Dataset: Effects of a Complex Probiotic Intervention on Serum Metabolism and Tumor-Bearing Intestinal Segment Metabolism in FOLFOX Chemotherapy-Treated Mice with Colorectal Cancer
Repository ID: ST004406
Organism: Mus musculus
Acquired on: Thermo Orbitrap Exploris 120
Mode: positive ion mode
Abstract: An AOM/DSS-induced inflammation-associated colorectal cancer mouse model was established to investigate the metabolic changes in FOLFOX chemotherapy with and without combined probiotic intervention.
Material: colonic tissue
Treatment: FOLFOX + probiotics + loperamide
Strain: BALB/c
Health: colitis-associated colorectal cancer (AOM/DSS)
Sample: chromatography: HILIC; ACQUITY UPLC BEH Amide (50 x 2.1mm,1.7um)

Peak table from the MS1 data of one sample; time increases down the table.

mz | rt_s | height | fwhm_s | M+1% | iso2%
841.577 | 21 | 3.2e5 | 3 | - | -
251.139 | 21 | 3.2e5 | 3 | - | -
99.055 | 21 | 3.2e5 | 14 | - | -
312.253 | 21 | 2.4e5 | 4 | - | -
610.301 | 21 | 2.3e5 | 3 | - | -
385.274 | 21 | 2.2e5 | 3 | - | -
246.069 | 22 | 2.7e6 | 5 | 13 | -
356.264 | 22 | 2.5e6 | 7 | 16 | -
217.154 | 22 | 2.4e6 | 5 | - | -
247.053 | 22 | 2.2e6 | 5 | 14 | -
247.165 | 22 | 2.1e6 | 4 | - | -
196.097 | 22 | 2.1e6 | 4 | - | -
161.071 | 22 | 1.9e6 | 5 | - | -
303.178 | 22 | 1.6e6 | 5 | - | -
302.207 | 22 | 1.3e6 | 5 | - | -
381.311 | 22 | 1.1e6 | 4 | - | -
72.081 | 22 | 9.9e5 | 5 | - | -
316.223 | 22 | 8.6e5 | 6 | - | -
319.151 | 22 | 7.0e5 | 5 | - | -
190.050 | 22 | 6.5e5 | 5 | - | -
349.273 | 22 | 4.9e5 | 3 | - | -
234.133 | 22 | 4.6e5 | 3 | - | -
235.090 | 22 | 4.5e5 | 3 | - | -
90.091 | 22 | 3.2e5 | 13 | - | -
342.249 | 23 | 3.1e6 | 4 | 15 | -
298.222 | 23 | 2.5e6 | 7 | 14 | -
267.134 | 23 | 1.6e6 | 4 | - | -
325.222 | 23 | 1.5e6 | 3 | - | -
261.109 | 23 | 1.3e6 | 5 | - | -
265.064 | 23 | 1.3e6 | 3 | - | -
179.128 | 23 | 1.1e6 | 3 | - | -
255.065 | 23 | 1.1e6 | 3 | - | -
114.091 | 23 | 1.0e6 | 3 | - | -
265.121 | 23 | 9.2e5 | 3 | - | -
174.078 | 23 | 8.6e5 | 3 | - | -
177.066 | 23 | 8.3e5 | 5 | - | -
201.109 | 23 | 8.1e5 | 4 | - | -
329.185 | 23 | 7.6e5 | 3 | - | -
400.290 | 23 | 6.8e5 | 6 | - | -
169.076 | 23 | 6.6e5 | 5 | - | -
587.275 | 23 | 6.6e5 | 7 | - | -
288.192 | 23 | 6.4e5 | 5 | - | -
343.226 | 23 | 5.9e5 | 3 | - | -
137.071 | 23 | 5.5e5 | 3 | - | -
147.055 | 23 | 5.1e5 | 3 | - | -
319.226 | 23 | 5.0e5 | 3 | - | -
124.087 | 23 | 5.0e5 | 3 | - | -
428.285 | 23 | 4.7e5 | 3 | - | -
229.043 | 23 | 4.7e5 | 6 | - | -
158.117 | 23 | 4.3e5 | 5 | - | -
257.222 | 23 | 4.1e5 | 3 | - | -
235.111 | 23 | 4.1e5 | 3 | - | -
103.075 | 23 | 3.8e5 | 4 | - | -
321.242 | 23 | 3.6e5 | 3 | - | -
252.157 | 23 | 3.5e5 | 3 | - | -
196.154 | 23 | 3.5e5 | 3 | - | -
276.134 | 23 | 3.5e5 | 3 | - | -
347.204 | 23 | 3.0e5 | 5 | - | -
292.227 | 23 | 2.6e5 | 3 | - | -
226.180 | 23 | 2.3e5 | 3 | - | -
189.148 | 23 | 3.1e6 | 3 | - | -
284.206 | 23 | 3.1e6 | 3 | - | -
171.138 | 23 | 2.1e6 | 3 | - | -
243.170 | 23 | 1.9e6 | 3 | - | -
205.061 | 23 | 1.5e6 | 6 | - | -
289.162 | 23 | 1.5e6 | 4 | - | -
158.060 | 23 | 1.4e6 | 7 | - | -
234.098 | 23 | 1.1e6 | 3 | - | -
415.280 | 23 | 1.0e6 | 3 | 28 | -
116.070 | 23 | 9.3e5 | 5 | - | -
305.136 | 23 | 8.8e5 | 3 | - | -
386.275 | 23 | 8.3e5 | 3 | - | -
129.102 | 23 | 7.9e5 | 3 | - | -
187.144 | 23 | 7.7e5 | 3 | - | -
308.160 | 23 | 6.7e5 | 3 | - | -
157.076 | 23 | 5.1e5 | 6 | - | -
195.138 | 23 | 4.1e5 | 5 | - | -
308.222 | 23 | 3.2e5 | 3 | - | -
147.101 | 23 | 2.9e5 | 3 | - | -
172.087 | 23 | 2.2e5 | 9 | - | -
328.233 | 24 | 2.8e6 | 3 | - | -
788.543 | 24 | 2.8e6 | 3 | 48 | -
204.065 | 24 | 2.4e6 | 5 | - | -
311.233 | 24 | 1.9e6 | 3 | - | -
254.196 | 24 | 1.9e6 | 3 | - | -
162.055 | 24 | 1.6e6 | 5 | - | -
311.207 | 24 | 1.4e6 | 3 | - | -
816.575 | 24 | 1.3e6 | 3 | - | -
247.094 | 24 | 1.2e6 | 3 | - | -
165.112 | 24 | 1.2e6 | 3 | - | -
295.129 | 24 | 1.0e6 | 2 | - | -
250.071 | 24 | 8.3e5 | 2 | - | -
226.165 | 24 | 8.0e5 | 5 | - | -
812.543 | 24 | 8.0e5 | 5 | 47 | -
187.094 | 24 | 7.1e5 | 3 | - | -
363.133 | 24 | 6.5e5 | 3 | - | -
229.155 | 24 | 5.8e5 | 3 | - | -
383.290 | 24 | 5.8e5 | 3 | - | -
266.125 | 24 | 4.8e5 | 6 | - | -
813.502 | 24 | 4.0e5 | 5 | - | -
331.107 | 24 | 2.9e5 | 3 | - | -
192.159 | 25 | 3.1e6 | 5 | - | -
764.546 | 25 | 3.1e6 | 4 | - | -
253.165 | 25 | 2.9e6 | 3 | - | -
368.261 | 25 | 2.8e6 | 4 | - | -
372.293 | 25 | 2.6e6 | 2 | - | -
150.055 | 25 | 2.4e6 | 3 | - | -
771.515 | 25 | 2.3e6 | 3 | 50 | -
749.531 | 25 | 1.7e6 | 3 | - | -
288.290 | 25 | 1.4e6 | 5 | - | -
182.081 | 25 | 1.3e6 | 4 | - | -
270.191 | 25 | 1.2e6 | 5 | - | -
348.134 | 25 | 9.5e5 | 3 | - | -
332.218 | 25 | 7.9e5 | 3 | - | -
251.106 | 25 | 7.2e5 | 3 | - | -
261.126 | 25 | 6.8e5 | 3 | - | -
291.121 | 25 | 4.8e5 | 3 | - | -
793.501 | 25 | 4.5e5 | 4 | - | -
174.149 | 25 | 3.9e5 | 5 | - | -
100.076 | 25 | 2.4e5 | 13 | - | -
219.134 | 25 | 2.8e6 | 5 | - | -
205.118 | 25 | 1.4e6 | 8 | - | -
580.400 | 25 | 1.1e6 | 2 | 31 | -
263.200 | 25 | 1.0e6 | 2 | - | -
256.264 | 25 | 8.3e5 | 2 | - | -
275.147 | 25 | 8.2e5 | 3 | - | -
314.217 | 25 | 7.1e5 | 3 | - | -
165.102 | 25 | 6.9e5 | 3 | - | -
360.253 | 25 | 6.7e5 | 3 | - | -
689.483 | 25 | 6.2e5 | 2 | - | -
297.191 | 25 | 5.6e5 | 3 | - | -
74.060 | 25 | 5.4e5 | 7 | - | -
304.186 | 25 | 5.2e5 | 8 | - | -
374.362 | 25 | 3.6e5 | 3 | - | -
768.553 | 26 | 2.1e6 | 5 | - | -
796.583 | 26 | 1.8e6 | 3 | 45 | -
304.299 | 26 | 1.4e6 | 3 | - | -
395.108 | 26 | 1.2e6 | 7 | 22 | -
778.573 | 26 | 7.2e5 | 3 | - | -
754.573 | 26 | 6.9e5 | 3 | - | -
89.071 | 26 | 6.3e5 | 4 | - | -
780.590 | 26 | 5.8e5 | 3 | - | -
700.571 | 27 | 3.1e6 | 3 | 38 | -
212.149 | 27 | 3.1e6 | 4 | - | -
537.259 | 27 | 2.7e6 | 4 | 31 | -
246.242 | 27 | 2.5e6 | 3 | - | -
314.207 | 27 | 1.5e6 | 4 | 20 | -
286.310 | 27 | 1.3e6 | 3 | - | -
89.060 | 27 | 9.2e5 | 3 | - | -
218.092 | 27 | 9.1e5 | 7 | - | -
772.582 | 27 | 8.7e5 | 3 | 64 | -
224.076 | 27 | 8.3e5 | 6 | - | -
770.565 | 27 | 7.9e5 | 4 | 36 | -
535.035 | 27 | 7.7e5 | 3 | - | -
294.145 | 27 | 6.6e5 | 5 | - | -
133.086 | 27 | 5.5e5 | 5 | - | -
738.529 | 27 | 5.2e5 | 3 | - | -
334.142 | 27 | 4.0e5 | 3 | - | -
747.572 | 27 | 3.6e5 | 5 | - | -
173.092 | 27 | 3.5e5 | 4 | - | -
177.112 | 27 | 3.4e5 | 4 | - | -
232.190 | 27 | 2.9e5 | 3 | - | -
261.131 | 27 | 2.4e6 | 3 | - | -
277.104 | 27 | 2.0e6 | 3 | - | -
173.078 | 27 | 1.9e6 | 3 | - | -
124.052 | 27 | 1.8e6 | 3 | - | -
744.552 | 27 | 1.3e6 | 5 | 48 | -
168.123 | 27 | 1.1e6 | 3 | - | -
260.160 | 27 | 9.9e5 | 10 | - | -
206.066 | 27 | 8.6e5 | 8 | - | -
283.128 | 27 | 8.4e5 | 3 | - | -
102.055 | 27 | 6.4e5 | 3 | - | -
368.352 | 27 | 6.0e5 | 5 | - | -
146.060 | 27 | 5.9e5 | 13 | - | -
189.052 | 27 | 5.3e5 | 3 | - | -
437.302 | 27 | 4.6e5 | 3 | - | -
149.074 | 27 | 4.6e5 | 4 | - | -
80.049 | 27 | 4.5e5 | 3 | - | -
118.086 | 27 | 4.3e5 | 10 | - | -
81.045 | 27 | 4.0e5 | 11 | - | -
373.245 | 27 | 3.6e5 | 7 | - | -
158.165 | 27 | 3.2e5 | 15 | - | -
370.367 | 27 | 2.6e5 | 3 | - | -
619.272 | 28 | 1.8e6 | 3 | - | -
165.075 | 28 | 1.2e6 | 3 | - | -
300.191 | 28 | 1.1e6 | 5 | - | -
318.148 | 28 | 9.2e5 | 5 | - | -
342.336 | 28 | 9.1e5 | 5 | - | -
316.175 | 28 | 8.2e5 | 3 | - | -
290.171 | 28 | 6.7e5 | 5 | - | -
489.244 | 28 | 6.3e5 | 3 | - | -
418.207 | 28 | 5.5e5 | 3 | - | -
135.080 | 28 | 4.5e5 | 3 | - | -
643.232 | 28 | 4.1e5 | 3 | - | -
366.336 | 28 | 2.6e5 | 4 | - | -
88.050 | 28 | 2.6e5 | 7 | - | -
325.216 | 28 | 2.3e5 | 4 | - | -
112.050 | 28 | 2.2e5 | 5 | - | -
131.118 | 29 | 3.2e6 | 3 | - | -
459.233 | 29 | 2.4e6 | 3 | 22 | -
283.175 | 29 | 1.4e6 | 4 | - | -
86.096 | 29 | 1.4e6 | 5 | - | -
130.086 | 29 | 6.7e5 | 5 | - | -
391.188 | 29 | 5.5e5 | 7 | - | -
349.208 | 29 | 5.3e5 | 4 | - | -
549.098 | 29 | 5.0e5 | 3 | - | -
187.144 | 29 | 4.3e5 | 4 | - | -
328.321 | 29 | 4.1e5 | 4 | - | -
533.124 | 29 | 3.7e5 | 3 | - | -
286.139 | 29 | 2.7e5 | 3 | - | -
290.269 | 29 | 2.5e6 | 3 | 18 | -
218.211 | 29 | 1.5e6 | 4 | - | -
214.155 | 29 | 7.8e5 | 4 | - | -
206.138 | 29 | 6.8e5 | 3 | - | -
513.317 | 29 | 6.6e5 | 4 | 54 | -
235.129 | 29 | 6.3e5 | 5 | - | -
371.262 | 29 | 4.9e5 | 9 | - | -
598.431 | 29 | 4.7e5 | 3 | - | -
156.102 | 29 | 4.6e5 | 4 | - | -
650.335 | 29 | 4.4e5 | 3 | - | -
304.150 | 29 | 3.6e5 | 3 | - | -
157.097 | 29 | 3.3e5 | 4 | - | -
154.122 | 29 | 2.9e5 | 3 | - | -
382.295 | 29 | 2.9e5 | 7 | - | -
289.118 | 29 | 2.4e5 | 5 | - | -
317.211 | 30 | 2.1e6 | 5 | 20 | -
344.228 | 30 | 2.1e6 | 5 | 14 | -
352.248 | 30 | 1.7e6 | 5 | 22 | -
323.069 | 30 | 1.6e6 | 3 | - | -
335.221 | 30 | 1.2e6 | 7 | 20 | -
171.149 | 30 | 1.0e6 | 15 | - | -
493.225 | 30 | 9.5e5 | 5 | 36 | 37
246.152 | 30 | 8.5e5 | 4 | - | -
375.214 | 30 | 8.0e5 | 6 | 21 | -
581.239 | 30 | 7.0e5 | 7 | - | -
129.066 | 30 | 6.7e5 | 7 | - | -
122.081 | 30 | 6.0e5 | 15 | - | -
250.956 | 30 | 5.2e5 | 5 | - | -
364.187 | 30 | 5.0e5 | 6 | - | -
327.201 | 30 | 4.9e5 | 3 | - | -
234.982 | 30 | 4.2e5 | 5 | - | -
113.071 | 30 | 3.6e5 | 6 | - | -
178.971 | 30 | 3.5e5 | 4 | - | -
155.081 | 30 | 3.3e5 | 3 | - | -
135.044 | 30 | 3.1e5 | 9 | - | -
462.949 | 30 | 3.0e5 | 3 | - | -
408.310 | 30 | 2.6e5 | 5 | - | -
478.924 | 30 | 2.6e5 | 3 | - | -
272.233 | 30 | 2.5e5 | 3 | - | -
286.176 | 30 | 2.4e5 | 4 | - | -
337.237 | 30 | 2.3e5 | 4 | - | -
122.071 | 30 | 2.3e5 | 6 | - | -
280.263 | 31 | 2.2e6 | 4 | 18 | -
337.085 | 31 | 1.6e6 | 5 | 14 | -
274.176 | 31 | 1.6e6 | 5 | 13 | -
88.112 | 31 | 1.6e6 | 10 | - | -
477.230 | 31 | 1.3e6 | 4 | 40 | 31
86.060 | 31 | 1.2e6 | 3 | - | -
171.055 | 31 | 1.1e6 | 14 | - | -
149.071 | 31 | 8.2e5 | 11 | - | -
229.154 | 31 | 6.0e5 | 5 | - | -
296.099 | 31 | 5.3e5 | 5 | - | -
294.120 | 31 | 2.4e5 | 3 | - | -
388.254 | 31 | 2.2e6 | 5 | 16 | 19
350.087 | 31 | 1.9e6 | 3 | - | -
296.135 | 31 | 1.8e6 | 3 | - | -
388.043 | 31 | 1.1e6 | 3 | - | -
367.113 | 31 | 9.3e5 | 3 | - | -
140.118 | 31 | 5.1e5 | 9 | - | -
70.029 | 31 | 5.1e5 | 7 | - | -
136.062 | 31 | 4.4e5 | 13 | - | -
130.159 | 31 | 3.8e5 | 10 | - | -
276.155 | 31 | 3.4e5 | 3 | - | -
174.055 | 31 | 2.7e5 | 3 | - | -
152.070 | 31 | 2.2e5 | 7 | - | -
192.085 | 31 | 2.2e5 | 4 | - | -
716.565 | 32 | 1.3e6 | 4 | - | -
116.070 | 32 | 1.0e6 | 5 | - | -
396.274 | 32 | 3.3e5 | 3 | - | -
104.992 | 32 | 2.8e5 | 7 | - | -
292.132 | 32 | 2.3e5 | 3 | - | -
137.046 | 32 | 2.2e5 | 13 | - | -
381.263 | 32 | 2.2e5 | 3 | - | -
175.144 | 33 | 3.0e6 | 4 | - | -
201.123 | 33 | 3.0e6 | 3 | - | -
426.321 | 33 | 2.8e6 | 3 | 24 | -
370.258 | 33 | 2.7e6 | 7 | - | -
145.097 | 33 | 2.6e6 | 3 | - | -
432.280 | 33 | 1.9e6 | 4 | 18 | -
110.071 | 33 | 1.5e6 | 8 | - | -
231.134 | 33 | 1.0e6 | 5 | - | -
330.202 | 33 | 7.2e5 | 5 | - | -
353.232 | 33 | 6.9e5 | 5 | - | -
115.050 | 33 | 6.7e5 | 3 | - | -
811.664 | 33 | 5.9e5 | 3 | - | -
813.683 | 33 | 5.7e5 | 4 | 63 | -
140.002 | 33 | 5.6e5 | 10 | - | -
88.076 | 33 | 5.4e5 | 14 | - | -
87.055 | 33 | 5.0e5 | 3 | - | -
85.076 | 33 | 3.9e5 | 3 | - | -
128.143 | 33 | 3.7e5 | 15 | - | -
363.253 | 33 | 3.1e5 | 4 | - | -
345.242 | 33 | 3.1e5 | 3 | - | -
242.284 | 33 | 2.7e5 | 3 | - | -
97.039 | 33 | 2.5e5 | 6 | - | -
232.062 | 33 | 2.4e5 | 6 | - | -
884.614 | 33 | 2.7e6 | 2 | - | -
90.178 | 33 | 2.2e6 | 3 | - | -
848.655 | 33 | 2.1e6 | 3 | 51 | -
840.587 | 33 | 1.9e6 | 3 | - | -
880.581 | 33 | 1.8e6 | 2 | - | -
476.306 | 33 | 1.7e6 | 3 | - | -
846.639 | 33 | 1.7e6 | 2 | - | -
910.631 | 33 | 1.6e6 | 3 | - | -
842.603 | 33 | 1.4e6 | 2 | - | -
117.102 | 33 | 1.3e6 | 3 | - | -
214.253 | 33 | 8.8e5 | 3 | - | -
181.028 | 33 | 6.8e5 | 11 | - | -
246.144 | 33 | 5.6e5 | 5 | - | -
87.176 | 33 | 4.6e5 | 3 | - | -
780.589 | 34 | 2.8e6 | 3 | 51 | -
788.557 | 34 | 2.0e6 | 3 | 50 | -
89.619 | 34 | 1.9e6 | 3 | - | -
87.842 | 34 | 1.7e6 | 3 | - | -
88.066 | 34 | 1.7e6 | 3 | - | -
850.668 | 34 | 1.6e6 | 3 | 57 | -
844.619 | 34 | 1.4e6 | 3 | - | -
872.554 | 34 | 1.4e6 | 3 | 37 | -
87.064 | 34 | 1.4e6 | 3 | - | -
90.957 | 34 | 1.3e6 | 3 | - | -
520.332 | 34 | 9.5e5 | 3 | - | -
804.591 | 34 | 9.0e5 | 3 | - | -
221.113 | 34 | 8.6e5 | 3 | - | -
802.573 | 34 | 8.4e5 | 3 | - | -
88.178 | 34 | 8.0e5 | 3 | - | -
800.557 | 34 | 7.8e5 | 3 | 65 | -
812.505 | 34 | 6.9e5 | 3 | - | -
495.204 | 34 | 3.7e5 | 3 | - | -
89.731 | 35 | 2.3e6 | 2 | - | -
92.845 | 35 | 2.2e6 | 3 | - | -
846.540 | 35 | 2.1e6 | 3 | 52 | -
92.510 | 35 | 2.0e6 | 3 | - | -
90.290 | 35 | 1.9e6 | 3 | - | -
88.401 | 35 | 1.7e6 | 3 | - | -
824.613 | 35 | 1.7e6 | 4 | 46 | 17
764.558 | 35 | 1.6e6 | 4 | 37 | -
92.958 | 35 | 1.2e6 | 3 | - | -
83.394 | 35 | 1.1e6 | 5 | - | -
92.621 | 35 | 1.0e6 | 3 | - | -
762.542 | 35 | 8.7e5 | 3 | 51 | -
874.566 | 35 | 8.2e5 | 3 | - | -
86.061 | 35 | 8.0e5 | 3 | - | -
93.069 | 35 | 6.8e5 | 3 | - | -
92.286 | 35 | 6.5e5 | 3 | - | -
93.182 | 35 | 6.0e5 | 5 | - | -
870.539 | 35 | 5.7e5 | 3 | - | -
86.172 | 35 | 4.0e5 | 3 | - | -
83.618 | 35 | 3.9e5 | 7 | - | -
83.506 | 35 | 3.8e5 | 4 | - | -
200.996 | 35 | 2.5e5 | 7 | - | -
828.550 | 35 | 2.3e6 | 4 | 47 | -
85.399 | 35 | 1.3e6 | 4 | - | -
738.541 | 35 | 1.3e6 | 4 | 53 | -
844.524 | 35 | 1.2e6 | 4 | 63 | -
83.170 | 35 | 1.1e6 | 5 | - | -
746.512 | 35 | 9.3e5 | 6 | 66 | -
83.282 | 35 | 5.3e5 | 5 | - | -
823.601 | 35 | 5.3e5 | 5 | - | -
88.514 | 35 | 3.0e5 | 3 | - | -
797.586 | 36 | 2.7e6 | 5 | 66 | 29
84.621 | 36 | 1.8e6 | 3 | - | -
332.331 | 36 | 1.7e6 | 4 | - | -
84.397 | 36 | 1.7e6 | 3 | - | -
82.509 | 36 | 6.7e5 | 3 | - | -
762.480 | 36 | 3.3e5 | 3 | - | -
89.395 | 36 | 3.0e5 | 3 | - | -
88.510 | 36 | 3.0e5 | 3 | - | -
85.735 | 36 | 2.9e5 | 6 | - | -
82.620 | 36 | 2.7e5 | 4 | - | -
822.537 | 37 | 2.7e6 | 6 | 41 | -
80.503 | 37 | 1.1e6 | 6 | - | -
800.611 | 37 | 1.1e6 | 6 | 64 | -
87.624 | 37 | 9.5e5 | 5 | - | -
85.623 | 37 | 6.7e5 | 5 | - | -
86.729 | 37 | 5.6e5 | 6 | - | -
90.291 | 37 | 5.4e5 | 4 | - | -
564.358 | 37 | 4.7e5 | 5 | - | -
90.402 | 37 | 4.5e5 | 4 | - | -
181.097 | 37 | 4.5e5 | 5 | - | -
80.615 | 37 | 4.5e5 | 6 | - | -
173.092 | 37 | 2.2e5 | 6 | - | -
824.553 | 37 | 2.2e6 | 7 | 51 | 26
82.957 | 37 | 1.5e6 | 8 | - | -
740.558 | 37 | 1.2e6 | 5 | 44 | -
778.533 | 37 | 1.0e6 | 8 | - | -
722.510 | 37 | 7.3e5 | 6 | 49 | -
87.736 | 37 | 5.5e5 | 5 | - | -
82.844 | 37 | 5.0e5 | 8 | - | -
195.644 | 37 | 3.9e5 | 5 | - | -
710.510 | 37 | 3.1e5 | 7 | - | -
